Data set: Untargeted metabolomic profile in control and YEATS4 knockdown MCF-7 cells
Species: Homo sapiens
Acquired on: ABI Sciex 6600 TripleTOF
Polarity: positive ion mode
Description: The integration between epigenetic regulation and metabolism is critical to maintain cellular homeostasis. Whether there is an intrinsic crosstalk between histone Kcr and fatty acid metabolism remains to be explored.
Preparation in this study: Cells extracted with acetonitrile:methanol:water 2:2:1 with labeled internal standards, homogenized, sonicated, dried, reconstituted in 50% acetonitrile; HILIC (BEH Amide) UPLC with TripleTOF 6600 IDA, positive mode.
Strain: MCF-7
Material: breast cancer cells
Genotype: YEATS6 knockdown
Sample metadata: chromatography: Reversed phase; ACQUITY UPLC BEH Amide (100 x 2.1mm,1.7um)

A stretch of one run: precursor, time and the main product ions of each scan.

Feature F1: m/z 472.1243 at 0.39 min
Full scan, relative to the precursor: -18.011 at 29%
89.063 (999), 136.066 (666), 228.057 (666), 337.056 (666), 122.100 (333), 141.865 (333), 151.107 (333), 156.871 (333), 170.807 (333), 181.212 (333)

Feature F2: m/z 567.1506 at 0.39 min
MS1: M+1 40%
142.940 (999), 282.125 (999), 526.290 (999), 45.907 (500), 146.040 (500), 151.097 (500), 177.117 (500), 220.808 (500), 227.010 (500), 284.787 (500)

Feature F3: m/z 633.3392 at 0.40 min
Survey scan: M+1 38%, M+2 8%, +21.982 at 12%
250.993 (999), 606.322 (912), 588.311 (583), 383.341 (300), 579.309 (264), 365.336 (182), 561.303 (182), 615.321 (152), 265.008 (139), 633.342 (133)

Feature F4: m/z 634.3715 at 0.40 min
250.997 (999), 607.329 (988), 589.320 (850), 562.303 (427), 383.349 (298), 384.357 (298), 580.304 (298), 606.329 (298), 370.368 (223), 588.314 (223)

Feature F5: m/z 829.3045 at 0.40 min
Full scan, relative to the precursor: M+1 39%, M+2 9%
802.294 (999), 784.268 (910), 811.284 (600), 214.187 (300), 292.802 (300), 50.076 (150), 99.870 (150), 137.043 (150), 190.989 (150), 196.034 (150)

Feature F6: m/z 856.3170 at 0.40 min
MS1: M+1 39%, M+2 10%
829.320 (999), 856.316 (577), 811.308 (559), 473.975 (466), 838.313 (280), 731.968 (186), 802.278 (186), 77.888 (93), 242.043 (93), 268.135 (93)

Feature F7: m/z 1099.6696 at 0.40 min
619.347 (999), 1099.673 (999), 624.482 (500), 829.336 (500), 856.312 (500), 87.065 (250), 108.058 (250), 143.154 (250), 156.148 (250), 211.914 (250)

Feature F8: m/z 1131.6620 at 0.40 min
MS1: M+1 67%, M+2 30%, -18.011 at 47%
1131.668 (999), 606.325 (339), 633.324 (337), 1051.703 (87), 215.196 (44), 250.995 (44), 365.333 (44), 1113.666 (44), 191.206 (22), 279.889 (22)

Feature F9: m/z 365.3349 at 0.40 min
145.091 (999), 147.104 (999), 255.201 (999), 95.078 (750), 161.127 (750), 217.182 (750), 81.062 (500), 93.066 (500), 97.094 (500), 105.063 (500)

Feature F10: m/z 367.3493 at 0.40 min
244.165 (999), 145.106 (799), 147.122 (799), 109.102 (599), 149.141 (599), 159.121 (599), 176.143 (599), 81.068 (400), 111.112 (400), 133.103 (400)

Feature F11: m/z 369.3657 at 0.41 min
369.360 (999), 161.138 (546), 81.073 (385), 95.085 (385), 109.104 (385), 121.106 (385), 147.121 (385), 119.090 (308), 123.119 (308), 135.121 (308)

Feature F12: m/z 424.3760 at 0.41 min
89.061 (999), 109.102 (999), 147.124 (999), 175.156 (999), 369.352 (999), 57.069 (500), 62.048 (500), 104.868 (500), 110.115 (500), 119.869 (500)

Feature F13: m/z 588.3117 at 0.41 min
561.297 (999), 363.316 (400), 44.020 (200), 47.000 (200), 76.018 (200), 94.923 (200), 114.069 (200), 129.927 (200), 134.110 (200), 148.858 (200)

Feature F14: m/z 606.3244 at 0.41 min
561.307 (999), 588.314 (538), 579.312 (525), 381.329 (322), 604.306 (135), 253.204 (68), 358.880 (68), 363.316 (68), 379.317 (68), 449.162 (68)

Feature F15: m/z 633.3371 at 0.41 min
606.325 (999), 251.000 (668), 588.300 (554), 383.343 (287), 561.293 (265), 365.333 (177), 579.309 (172), 159.123 (107), 633.339 (107), 615.328 (80)

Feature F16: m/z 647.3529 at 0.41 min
265.017 (999), 588.321 (400), 606.329 (400), 579.309 (300), 127.116 (200), 233.194 (200), 250.986 (200), 365.336 (200), 397.320 (200), 561.307 (200)

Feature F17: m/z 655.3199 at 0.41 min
272.976 (999), 108.087 (132), 416.141 (132), 602.708 (132), 647.497 (132), 75.050 (66), 265.028 (66), 387.700 (66), 410.678 (66), 426.892 (66)

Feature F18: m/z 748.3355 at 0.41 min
606.339 (999), 272.985 (599), 251.004 (400), 633.335 (400), 71.893 (200), 162.812 (200), 163.065 (200), 181.221 (200), 188.955 (200), 198.139 (200)

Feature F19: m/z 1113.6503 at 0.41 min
606.329 (999), 633.339 (799), 323.927 (400), 1033.678 (400), 206.047 (200), 239.001 (200), 250.988 (200), 260.965 (200), 269.730 (200), 327.897 (200)

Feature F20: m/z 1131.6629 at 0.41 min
1131.659 (999), 606.325 (368), 633.328 (368), 1113.676 (88), 615.318 (66), 250.993 (44), 383.352 (44), 588.324 (44), 1033.714 (44), 1051.716 (44)

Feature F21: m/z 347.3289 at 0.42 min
57.063 (999), 71.080 (999), 75.096 (999), 89.062 (999), 109.888 (999), 111.092 (999), 132.924 (999), 133.067 (999), 153.882 (999), 155.201 (999)

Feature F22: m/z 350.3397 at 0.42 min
45.035 (999), 89.063 (749), 254.312 (500), 308.158 (500), 43.054 (250), 57.071 (250), 61.076 (250), 71.086 (250), 83.086 (250), 121.106 (250)

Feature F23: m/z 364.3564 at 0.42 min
89.061 (999), 45.034 (515), 71.088 (515), 85.104 (515), 151.104 (386), 57.068 (257), 99.119 (257), 133.092 (257), 43.058 (129), 78.984 (129)

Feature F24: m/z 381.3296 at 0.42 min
90.062 (999), 127.116 (999), 70.022 (666), 71.087 (666), 89.058 (666), 93.072 (666), 105.077 (666), 107.092 (666), 123.120 (666), 133.108 (666)

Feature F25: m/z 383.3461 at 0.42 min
161.134 (999), 261.026 (999), 69.073 (799), 109.105 (799), 201.174 (799), 215.183 (799), 383.352 (799), 71.053 (599), 81.072 (599), 93.075 (599)

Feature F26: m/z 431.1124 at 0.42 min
261.033 (999), 431.113 (990), 337.069 (334), 257.101 (175), 185.065 (58), 375.185 (52), 153.007 (31), 349.134 (31), 256.102 (27), 197.069 (22)

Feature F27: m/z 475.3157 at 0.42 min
431.113 (999), 261.030 (877), 363.188 (814), 337.066 (314), 307.120 (251), 378.344 (251), 89.062 (188), 185.063 (126), 195.138 (126), 196.131 (126)

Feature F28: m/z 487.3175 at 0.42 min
375.185 (999), 319.116 (183), 431.244 (167), 57.074 (35), 363.179 (26)

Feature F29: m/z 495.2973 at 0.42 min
351.172 (999), 253.213 (520), 375.193 (395), 119.090 (182), 495.300 (182), 69.074 (145), 157.105 (145), 431.261 (145), 97.062 (109), 115.079 (109)

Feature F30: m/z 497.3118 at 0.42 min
353.195 (999), 497.316 (205), 255.219 (165), 69.072 (125), 97.066 (103), 161.142 (103), 115.077 (82), 253.204 (62), 351.164 (62), 81.072 (41)
